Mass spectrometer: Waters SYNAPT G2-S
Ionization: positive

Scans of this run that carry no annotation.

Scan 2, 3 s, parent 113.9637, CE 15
{"data": [[111.844, 48], [103.821, 37], [101.361, 39], [100.827, 31], [92.515, 59], [87.303, 44], [81.167, 61], [71.752, 93], [66.603, 52], [66.332, 100], [59.747, 35], [54.167, 36], [52.536, 87], [51.764, 76]]}

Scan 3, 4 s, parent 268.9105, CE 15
{"data": [[213.830, 28], [212.882, 19], [210.884, 100], [209.866, 26], [198.929, 28], [197.933, 39], [192.874, 28], [186.884, 29], [176.898, 39], [166.931, 28], [164.923, 26], [151.911, 22], [144.865, 18], [134.900, 30]]}

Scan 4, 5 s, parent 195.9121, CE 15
{"data": [[184.922, 100], [156.965, 19], [139.965, 22], [138.961, 22], [135.042, 18], [132.905, 19], [120.952, 61], [119.973, 18], [118.926, 49], [118.921, 15], [113.964, 17], [112.988, 24], [105.954, 18], [60.987, 49]]}

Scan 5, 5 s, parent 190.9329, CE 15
{"data": [[155.923, 100], [152.904, 38], [150.914, 33], [131.086, 40], [130.902, 35], [116.932, 25], [107.129, 73], [107.049, 98], [101.939, 35], [72.938, 71]]}

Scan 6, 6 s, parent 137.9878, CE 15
{"data": [[100.934, 100]]}

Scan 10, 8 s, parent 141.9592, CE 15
{"data": [[102.951, 100], [102.927, 85]]}

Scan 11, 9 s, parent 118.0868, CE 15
{"data": [[118.086, 100], [93.045, 100]]}

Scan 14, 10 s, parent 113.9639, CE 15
{"data": [[107.944, 59], [87.038, 75], [78.013, 100], [55.934, 57]]}

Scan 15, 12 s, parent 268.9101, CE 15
{"data": [[228.892, 33], [212.870, 45], [210.882, 100], [200.926, 31], [194.908, 41], [192.871, 42], [190.876, 32], [185.001, 77], [176.900, 44], [172.078, 43], [166.932, 31], [133.906, 55], [131.918, 38], [77.036, 28]]}

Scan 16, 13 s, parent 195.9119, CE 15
{"data": [[156.964, 20], [150.906, 100], [140.958, 25], [138.963, 48], [138.950, 47], [132.904, 25], [120.951, 29], [119.984, 20], [118.923, 37], [116.932, 25], [109.055, 33], [108.045, 37], [104.958, 21]]}

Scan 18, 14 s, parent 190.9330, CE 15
{"data": [[174.929, 59], [152.902, 86], [150.962, 29], [150.917, 31], [132.970, 63], [132.902, 35], [130.919, 33], [107.049, 53], [90.047, 29], [72.935, 100]]}

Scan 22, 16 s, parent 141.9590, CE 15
{"data": [[128.289, 100], [100.954, 33], [84.961, 43], [84.938, 33]]}

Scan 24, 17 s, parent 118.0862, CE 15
{"data": [[85.013, 100], [64.704, 72]]}

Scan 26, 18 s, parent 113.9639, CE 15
{"data": [[112.010, 53], [104.977, 44], [100.911, 74], [79.107, 100], [63.005, 50]]}

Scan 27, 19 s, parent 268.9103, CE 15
{"data": [[214.897, 76], [212.877, 55], [211.881, 58], [210.888, 53], [210.875, 100], [201.944, 49], [198.871, 100], [195.910, 69], [194.861, 54], [173.077, 56], [156.042, 47], [150.914, 49], [84.955, 43], [70.939, 64]]}

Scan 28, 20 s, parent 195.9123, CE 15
{"data": [[179.927, 28], [175.972, 31], [154.955, 66], [138.961, 26], [138.953, 57], [137.053, 100], [136.899, 28], [120.953, 90], [118.922, 24], [111.958, 21], [110.073, 38], [72.938, 62], [71.963, 38]]}

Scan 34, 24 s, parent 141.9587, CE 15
{"data": [[130.776, 34], [123.260, 40], [114.608, 100], [84.961, 66], [84.945, 35]]}

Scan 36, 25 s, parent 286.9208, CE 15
{"data": [[277.878, 5], [277.859, 10], [251.893, 5], [245.895, 6], [228.883, 5], [227.883, 26], [212.866, 5], [210.884, 6], [210.871, 15], [209.873, 100], [199.868, 11], [198.929, 8], [128.911, 7], [112.977, 6]]}

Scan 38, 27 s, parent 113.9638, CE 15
{"data": [[112.022, 100], [112.017, 89], [109.029, 94], [81.979, 43], [80.109, 30], [66.090, 26], [64.950, 51], [63.902, 25]]}

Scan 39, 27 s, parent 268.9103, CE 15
{"data": [[256.036, 52], [229.864, 38], [228.971, 96], [226.910, 51], [224.881, 58], [213.207, 45], [212.917, 35], [204.853, 87], [198.929, 51], [163.006, 56], [150.911, 100], [139.863, 34], [130.926, 42], [130.085, 69]]}

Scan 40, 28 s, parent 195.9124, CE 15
{"data": [[178.902, 31], [156.890, 19], [138.964, 100], [132.902, 15], [120.955, 27], [116.952, 24], [113.964, 51], [111.140, 44], [97.014, 20]]}

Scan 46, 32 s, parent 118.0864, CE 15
{"data": [[96.689, 59], [78.090, 100], [77.629, 72], [66.983, 47]]}

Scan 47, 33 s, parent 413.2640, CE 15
{"data": [[355.807, 28], [355.761, 67], [337.766, 35], [328.786, 36], [314.757, 46], [306.851, 30], [301.811, 33], [296.200, 48], [293.829, 39], [276.924, 37], [276.761, 35], [265.804, 29], [249.835, 100], [188.231, 34]]}

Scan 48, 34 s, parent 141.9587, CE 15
{"data": [[100.955, 100], [88.144, 100]]}

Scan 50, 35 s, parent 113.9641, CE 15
{"data": [[107.034, 50], [106.014, 100], [104.934, 57], [99.863, 39], [94.927, 66], [91.044, 50], [80.073, 84], [66.072, 82]]}

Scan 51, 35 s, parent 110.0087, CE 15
{"data": [[105.548, 100], [77.450, 35]]}

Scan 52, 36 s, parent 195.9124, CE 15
{"data": [[174.920, 80], [166.072, 77], [161.924, 40], [156.975, 68], [156.960, 91], [138.963, 43], [138.954, 100], [137.881, 91], [134.911, 40], [120.925, 43], [118.886, 57], [108.051, 71], [100.953, 40], [93.069, 91]]}

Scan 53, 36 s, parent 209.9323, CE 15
{"data": [[205.930, 18], [202.082, 18], [198.771, 22], [185.929, 27], [168.922, 26], [167.917, 30], [150.911, 54], [149.909, 19], [149.904, 49], [140.913, 35], [133.907, 28], [132.903, 100], [126.058, 21], [112.917, 19]]}

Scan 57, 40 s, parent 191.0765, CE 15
{"data": [[191.080, 35], [119.515, 88], [110.010, 100], [55.467, 75]]}

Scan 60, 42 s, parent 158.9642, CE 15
{"data": [[68.369, 100]]}

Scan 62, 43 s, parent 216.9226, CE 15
{"data": [[177.175, 83], [174.903, 65], [170.806, 67], [159.051, 100], [158.056, 68], [149.018, 69], [144.999, 67], [143.152, 74], [127.909, 72], [99.953, 99], [87.053, 89], [86.050, 80], [82.873, 67], [76.970, 70]]}

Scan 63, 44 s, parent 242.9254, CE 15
{"data": [[228.103, 34], [206.085, 21], [204.052, 21], [203.051, 100], [188.878, 20], [186.912, 45], [185.830, 76], [181.887, 68], [169.141, 41], [133.051, 19], [132.950, 18], [112.870, 20], [104.992, 40], [87.878, 30]]}

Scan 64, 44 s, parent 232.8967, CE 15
{"data": [[223.077, 45], [190.125, 100], [189.170, 35], [158.094, 50], [156.068, 35], [126.935, 55]]}

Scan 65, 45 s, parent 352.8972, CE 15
{"data": [[285.868, 27], [231.050, 42], [230.733, 44], [202.885, 21], [191.035, 25], [181.008, 19], [180.904, 46], [179.200, 53], [176.043, 25], [172.969, 19], [169.985, 80], [164.934, 44], [164.929, 100], [158.017, 17]]}

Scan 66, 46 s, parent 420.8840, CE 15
{"data": [[336.715, 41], [329.094, 41], [327.961, 40], [293.902, 37], [288.855, 33], [276.808, 33], [248.013, 46], [206.939, 100], [202.017, 34], [199.009, 32], [191.044, 82], [180.901, 42], [143.019, 35], [84.996, 32]]}

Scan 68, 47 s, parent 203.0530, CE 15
{"data": [[203.050, 100], [198.922, 30], [178.896, 40], [160.106, 30], [150.814, 48], [130.142, 35], [127.068, 30], [109.077, 45], [102.022, 37], [101.017, 40], [92.115, 32], [80.954, 35], [70.065, 36], [69.036, 30]]}

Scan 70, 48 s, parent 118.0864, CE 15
{"data": [[118.086, 100], [96.217, 6], [81.095, 11], [63.360, 11], [58.162, 6]]}

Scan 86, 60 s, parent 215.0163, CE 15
{"data": [[207.000, 63], [173.075, 58], [168.813, 76], [139.875, 76], [137.822, 69], [136.930, 66], [133.929, 54], [124.023, 54], [110.975, 93], [90.942, 100], [77.092, 80], [77.058, 61], [64.044, 53], [54.941, 92]]}

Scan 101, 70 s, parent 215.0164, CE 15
{"data": [[215.020, 89], [181.943, 39], [154.013, 48], [149.905, 100], [138.889, 35], [132.932, 39], [131.928, 70], [113.939, 30], [102.993, 39], [100.992, 48], [96.962, 33], [85.964, 37], [82.960, 30]]}

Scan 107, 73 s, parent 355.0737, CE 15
{"data": [[347.134, 50], [279.860, 61], [245.012, 53], [236.090, 81], [183.922, 61], [180.854, 53], [177.038, 56], [167.980, 66], [162.056, 47], [162.025, 48], [157.921, 52], [152.902, 50], [131.994, 64], [116.019, 100]]}

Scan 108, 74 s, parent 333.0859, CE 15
{"data": [[270.050, 75], [247.882, 80], [244.954, 70], [224.986, 60], [185.042, 54], [181.062, 63], [167.027, 97], [158.123, 55], [156.890, 58], [140.015, 57], [139.030, 84], [107.062, 55], [87.011, 61], [84.045, 100]]}

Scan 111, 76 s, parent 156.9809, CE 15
{"data": [[138.966, 83], [103.056, 39], [76.933, 36], [74.939, 100]]}

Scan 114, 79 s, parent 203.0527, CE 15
{"data": [[176.060, 38], [153.915, 48], [128.895, 38], [108.081, 100], [100.021, 88], [96.995, 70], [81.948, 65]]}

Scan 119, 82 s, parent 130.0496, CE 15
{"data": [[86.096, 100]]}

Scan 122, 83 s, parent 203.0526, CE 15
{"data": [[182.176, 65], [151.034, 52], [144.989, 47], [144.868, 51], [144.860, 78], [140.929, 53], [134.071, 52], [125.167, 48], [122.971, 65], [97.042, 67], [91.001, 47], [89.897, 59], [78.945, 100], [77.947, 82]]}

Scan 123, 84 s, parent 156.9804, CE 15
{"data": [[137.040, 22], [118.964, 39], [115.055, 100], [113.964, 27], [80.053, 18]]}

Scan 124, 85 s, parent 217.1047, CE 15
{"data": [[197.949, 42], [190.079, 75], [182.168, 57], [173.074, 47], [158.000, 42], [156.889, 47], [144.100, 45], [139.866, 72], [134.892, 43], [132.958, 60], [128.064, 56], [114.948, 32], [113.966, 34], [56.965, 100]]}

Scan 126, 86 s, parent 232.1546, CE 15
{"data": [[198.928, 44], [194.005, 49], [168.923, 100], [154.967, 74], [141.016, 37], [134.893, 59], [133.930, 34], [132.905, 47], [131.050, 81], [126.951, 41], [123.952, 35], [85.027, 38], [85.011, 35], [84.945, 41]]}

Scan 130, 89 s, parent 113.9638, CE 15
{"data": [[94.644, 42], [91.365, 63], [59.101, 100]]}

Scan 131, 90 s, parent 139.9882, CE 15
{"data": [[115.057, 63], [103.010, 56], [84.961, 67], [84.082, 100]]}

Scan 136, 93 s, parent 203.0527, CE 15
{"data": [[189.071, 100], [187.100, 65], [161.095, 40], [157.970, 41], [147.919, 44], [147.899, 40], [145.872, 40], [130.909, 44], [130.065, 94], [121.064, 50], [118.074, 44], [110.974, 39], [98.960, 40], [86.977, 54]]}

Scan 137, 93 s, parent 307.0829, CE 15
{"data": [[268.916, 3], [257.074, 5], [251.901, 6], [250.898, 12], [247.842, 5], [227.885, 11], [227.879, 4], [211.870, 6], [210.881, 6], [209.873, 100], [192.871, 9], [191.136, 4], [168.014, 3], [116.016, 4]]}

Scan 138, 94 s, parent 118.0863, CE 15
{"data": [[118.087, 87], [87.126, 100]]}

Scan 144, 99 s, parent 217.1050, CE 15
{"data": [[214.828, 49], [196.920, 33], [178.907, 30], [154.939, 22], [144.135, 24], [142.068, 27], [136.929, 21], [134.048, 100], [133.092, 78], [132.906, 40], [124.129, 60], [122.952, 36], [115.088, 96], [84.997, 34]]}

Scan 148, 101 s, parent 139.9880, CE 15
{"data": [[111.502, 100], [100.955, 52], [99.968, 90]]}

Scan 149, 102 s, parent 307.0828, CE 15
{"data": [[268.916, 4], [250.899, 38], [245.895, 6], [229.879, 5], [228.883, 7], [227.883, 36], [210.882, 6], [209.873, 100], [208.791, 6], [200.883, 7], [192.870, 15], [183.003, 5], [130.050, 6], [121.009, 5]]}

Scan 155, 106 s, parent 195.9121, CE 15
{"data": [[156.959, 18], [139.888, 17], [138.962, 11], [138.949, 10], [136.931, 11], [134.913, 14], [124.975, 9], [118.921, 100], [85.968, 11], [73.059, 12], [72.045, 13]]}

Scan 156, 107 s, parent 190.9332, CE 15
{"data": [[163.095, 22], [134.891, 38], [132.901, 30], [132.889, 25], [128.900, 18], [122.971, 21], [121.028, 41], [107.052, 100], [96.082, 55], [88.956, 15], [83.110, 45]]}

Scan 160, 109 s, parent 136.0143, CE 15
{"data": [[119.035, 100], [102.012, 25], [98.961, 55]]}

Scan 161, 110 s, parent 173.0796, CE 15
{"data": [[160.074, 41], [135.926, 77], [133.928, 46], [132.044, 87], [112.955, 54], [100.076, 56], [82.066, 38], [75.955, 82], [74.952, 100]]}
